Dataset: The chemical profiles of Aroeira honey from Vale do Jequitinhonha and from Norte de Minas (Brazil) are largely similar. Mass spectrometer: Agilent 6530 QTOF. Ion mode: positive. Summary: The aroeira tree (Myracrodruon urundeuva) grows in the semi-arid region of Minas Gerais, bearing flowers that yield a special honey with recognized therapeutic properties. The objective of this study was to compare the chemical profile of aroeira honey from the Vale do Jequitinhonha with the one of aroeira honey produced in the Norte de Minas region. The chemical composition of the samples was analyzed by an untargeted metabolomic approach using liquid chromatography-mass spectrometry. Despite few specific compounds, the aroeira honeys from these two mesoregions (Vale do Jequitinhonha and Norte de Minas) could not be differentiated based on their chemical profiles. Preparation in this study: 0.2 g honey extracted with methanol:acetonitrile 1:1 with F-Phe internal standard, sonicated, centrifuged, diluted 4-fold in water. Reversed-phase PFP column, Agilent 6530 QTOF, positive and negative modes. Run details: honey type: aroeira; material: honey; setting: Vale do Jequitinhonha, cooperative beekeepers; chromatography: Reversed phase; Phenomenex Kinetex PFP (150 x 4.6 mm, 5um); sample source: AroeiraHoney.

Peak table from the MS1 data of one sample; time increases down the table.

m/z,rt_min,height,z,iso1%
160.076,10.00,1.8e3,-,-
391.156,10.00,1.6e3,-,-
194.115,10.00,1.6e3,-,-
215.128,10.00,1.5e3,-,-
226.143,10.00,1.4e3,-,-
186.151,10.00,1.3e3,-,-
134.893,10.00,1.1e3,-,-
273.183,10.00,1.0e3,-,-
437.236,10.00,1.0e3,-,-
159.068,10.01,2.2e3,-,-
333.154,10.01,1.8e3,-,-
111.009,10.01,1.3e3,-,-
139.075,10.01,1.1e3,-,-
158.092,10.01,9.6e2,-,-
384.155,10.01,3.8e3,-,-
221.117,10.01,9.6e2,-,-
399.154,10.02,1.8e3,-,-
186.148,10.02,1.3e3,-,-
136.112,10.02,1.1e3,-,-
122.056,10.02,1.0e3,-,-
289.085,10.02,1.0e3,-,-
377.178,10.03,1.5e3,-,-
371.120,10.03,1.0e3,-,-
393.108,10.04,1.2e3,-,-
373.041,10.04,1.2e3,-,-
120.954,10.05,1.2e3,-,-
328.094,10.05,1.1e3,-,-
109.068,10.06,1.3e3,-,-
151.076,10.06,1.1e3,-,-
201.124,10.06,1.1e3,-,-
289.161,10.06,1.2e3,-,-
233.136,10.06,1.0e3,-,-
353.154,10.06,9.6e2,-,-
155.033,10.07,3.1e3,-,-
363.200,10.07,2.1e3,-,-
259.152,10.07,1.6e3,-,-
147.044,10.07,1.4e3,-,-
308.146,10.07,1.3e3,-,-
179.070,10.08,3.9e3,1,15
209.115,10.08,3.7e3,-,-
